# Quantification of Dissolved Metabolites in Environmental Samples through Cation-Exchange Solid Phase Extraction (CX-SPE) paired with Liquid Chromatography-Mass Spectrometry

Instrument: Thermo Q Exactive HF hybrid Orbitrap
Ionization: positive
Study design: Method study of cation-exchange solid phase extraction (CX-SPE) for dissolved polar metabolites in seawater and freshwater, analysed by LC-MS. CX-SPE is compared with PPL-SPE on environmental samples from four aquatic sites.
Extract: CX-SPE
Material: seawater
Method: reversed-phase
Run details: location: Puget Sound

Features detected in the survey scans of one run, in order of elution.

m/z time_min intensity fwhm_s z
203.139 1.16 3.7e5 4 -
202.144 1.16 7.1e4 7 -
126.092 1.16 1.4e5 4 -
141.047 1.16 9.9e4 19 -
214.905 1.17 9.5e4 3 -
122.097 1.17 4.2e5 4 1
136.076 1.17 3.4e5 3 -
180.066 1.17 2.1e5 6 -
233.150 1.17 2.0e5 5 -
159.113 1.17 1.1e5 4 -
213.970 1.17 1.0e5 14 -
260.161 1.17 8.7e4 6 -
103.087 1.18 2.7e5 3 -
184.003 1.18 8.1e4 18 -
156.984 1.18 7.4e4 15 -
127.076 1.18 1.7e5 4 -
255.944 1.18 1.2e5 16 -
151.953 1.19 1.7e5 3 -
221.105 1.19 1.2e5 4 -
216.096 1.20 3.0e5 22 -
149.955 1.20 1.7e5 3 -
214.906 1.20 1.0e5 2 -
222.804 1.20 8.2e4 17 -
165.112 1.20 4.2e5 3 -
186.956 1.20 3.0e5 175 -
187.094 1.20 2.7e5 3 -
210.170 1.20 2.2e5 3 -
274.122 1.20 1.6e5 16 -
182.139 1.20 1.1e5 2 -
155.118 1.20 7.6e4 4 -
130.050 1.20 7.0e4 4 -
232.929 1.20 7.0e4 11 -
140.071 1.21 1.9e5 4 -
119.061 1.21 1.3e5 3 -
128.020 1.22 3.0e5 168 1
219.054 1.22 1.3e5 3 -
116.547 1.22 1.2e5 3 -
338.996 1.22 1.1e5 4 -
110.522 1.22 8.8e4 3 -
131.930 1.22 8.3e4 18 -
332.182 1.22 7.0e4 6 -
234.947 1.22 6.6e4 15 -
117.091 1.22 3.8e5 3 -
152.128 1.22 2.7e5 3 -
232.120 1.22 1.1e5 120 -
99.014 1.22 9.0e4 2 -
241.028 1.22 7.6e4 3 -
298.042 1.22 6.9e4 17 -
228.032 1.22 6.7e4 3 -
199.115 1.24 1.9e5 4 -
239.952 1.24 9.5e4 3 -
123.117 1.24 8.9e4 8 -
216.142 1.24 7.8e4 3 -
148.039 1.24 2.8e5 4 -
183.113 1.24 2.2e5 3 -
203.023 1.24 1.4e5 2 -
350.049 1.24 1.3e5 2 -
137.060 1.24 7.2e4 22 -
188.023 1.24 6.8e4 3 -
166.050 1.25 3.9e5 4 -
211.108 1.25 1.7e5 4 -
232.058 1.25 1.6e5 3 -
188.032 1.25 1.4e5 4 -
151.087 1.25 1.1e5 3 -
128.055 1.25 7.1e4 6 -
99.014 1.26 7.6e4 3 -
201.110 1.27 2.1e5 3 -
119.049 1.27 1.4e5 3 -
261.144 1.27 8.4e4 9 -
201.043 1.27 6.6e4 2 -
107.542 1.27 7.9e4 3 -
127.087 1.27 7.7e4 3 -
214.126 1.28 1.9e5 3 -
127.076 1.28 1.7e5 4 -
173.071 1.28 1.6e5 7 -
129.062 1.28 1.3e5 4 -
120.057 1.28 1.1e5 3 -
140.570 1.28 7.9e4 3 -
101.097 1.28 6.5e4 2 -
203.059 1.29 4.7e5 3 -
244.086 1.29 3.0e5 3 -
221.070 1.29 2.1e5 3 -
374.037 1.29 2.1e5 3 -
219.032 1.29 1.1e5 3 -
264.160 1.29 8.6e4 5 -
250.054 1.29 7.4e4 2 -
228.032 1.29 6.6e4 2 -
151.062 1.29 9.9e4 2 -
163.075 1.29 6.8e4 24 -
206.175 1.30 3.9e5 3 -
129.554 1.30 2.8e5 2 -
245.070 1.30 2.3e5 3 -
132.057 1.30 1.5e5 3 -
97.102 1.30 9.6e4 3 -
322.017 1.30 8.5e4 4 -
105.070 1.30 7.2e4 4 -
111.081 1.30 2.8e5 5 -
106.066 1.30 2.2e5 3 -
304.007 1.30 2.2e5 3 -
345.033 1.30 1.3e5 3 -
120.549 1.30 1.3e5 2 -
214.905 1.30 9.9e4 5 -
250.144 1.30 7.9e4 3 -
134.060 1.31 3.3e5 3 -
224.128 1.31 2.0e5 4 -
141.062 1.31 1.9e5 3 -
135.044 1.31 1.5e5 10 -
156.041 1.31 1.2e5 3 -
99.045 1.31 3.7e5 3 -
180.088 1.32 2.2e5 2 -
179.128 1.32 1.9e5 3 -
277.105 1.32 9.3e4 2 -
110.522 1.32 9.0e4 2 -
282.134 1.32 1.7e5 5 -
147.055 1.32 9.5e4 4 -
199.094 1.32 7.9e4 3 -
99.014 1.33 1.0e5 6 -
223.108 1.33 1.0e5 5 -
235.118 1.33 6.9e4 2 -
270.155 1.33 2.7e5 3 -
253.128 1.33 2.5e5 3 -
275.110 1.33 2.0e5 3 -
208.028 1.33 2.0e5 3 -
217.039 1.33 1.6e5 2 -
170.081 1.33 1.4e5 4 -
258.065 1.33 1.0e5 3 -
212.059 1.33 8.6e4 3 -
185.012 1.33 7.5e4 2 -
134.036 1.33 7.4e4 3 -
298.186 1.34 3.0e5 3 -
138.555 1.34 1.9e5 2 -
173.129 1.34 1.6e5 3 -
127.047 1.34 1.5e5 3 -
129.055 1.34 1.3e5 4 -
316.197 1.34 1.1e5 5 -
283.129 1.34 6.6e4 8 -
155.107 1.35 2.2e5 19 -
258.080 1.35 1.4e5 2 -
125.031 1.35 7.2e4 2 -
158.118 1.35 2.1e5 6 -
412.074 1.35 1.6e5 2 -
244.986 1.36 2.6e5 4 -
162.055 1.36 1.4e5 3 -
327.039 1.36 1.2e5 4 -
304.023 1.36 8.5e4 4 -
291.138 1.36 6.7e4 3 -
316.017 1.36 4.2e5 4 -
367.027 1.36 3.9e5 4 1
150.085 1.36 2.9e5 3 1
305.044 1.36 2.6e5 4 -
312.012 1.36 2.4e5 4 -
246.054 1.36 1.8e5 4 -
222.076 1.36 1.7e5 3 -
267.134 1.36 1.6e5 4 -
673.051 1.36 1.6e5 2 -
452.116 1.36 1.5e5 3 -
109.065 1.36 1.5e5 15 -
235.075 1.36 1.3e5 3 -
300.509 1.36 1.3e5 2 -
501.992 1.36 1.1e5 3 -
239.103 1.36 9.3e4 3 -
293.000 1.36 8.7e4 4 -
538.063 1.36 8.4e4 3 -
440.045 1.36 8.1e4 2 -
313.978 1.36 7.2e4 3 -
481.059 1.36 7.2e4 1 -
195.077 1.36 7.1e4 5 -
325.015 1.36 6.8e4 3 -
166.086 1.37 4.3e5 4 -
218.048 1.37 2.3e5 3 -
480.010 1.37 2.0e5 3 -
183.102 1.37 1.9e5 3 -
157.086 1.37 1.7e5 3 -
435.089 1.37 1.7e5 2 -
139.075 1.37 1.6e5 4 -
378.021 1.37 1.6e5 3 -
513.009 1.37 1.5e5 3 -
199.115 1.37 1.3e5 5 -
344.011 1.37 1.3e5 4 -
353.997 1.37 1.2e5 3 -
340.965 1.37 1.2e5 3 -
268.155 1.37 1.2e5 10 -
346.071 1.37 1.2e5 4 -
323.055 1.37 1.1e5 3 -
671.104 1.37 1.0e5 2 -
330.022 1.37 9.9e4 4 -
673.582 1.37 8.9e4 2 -
252.144 1.37 8.2e4 4 -
474.021 1.37 7.6e4 2 -
381.992 1.37 7.4e4 3 -
225.936 1.37 7.3e4 2 -
187.050 1.37 6.6e4 2 -
326.001 1.37 2.6e5 4 -
279.995 1.37 2.1e5 4 -
493.078 1.37 1.2e5 4 -
223.004 1.37 9.1e4 3 -
410.058 1.37 7.4e4 3 -
182.118 1.38 1.1e5 4 -
164.071 1.38 6.8e4 5 -
211.115 1.38 2.4e5 3 -
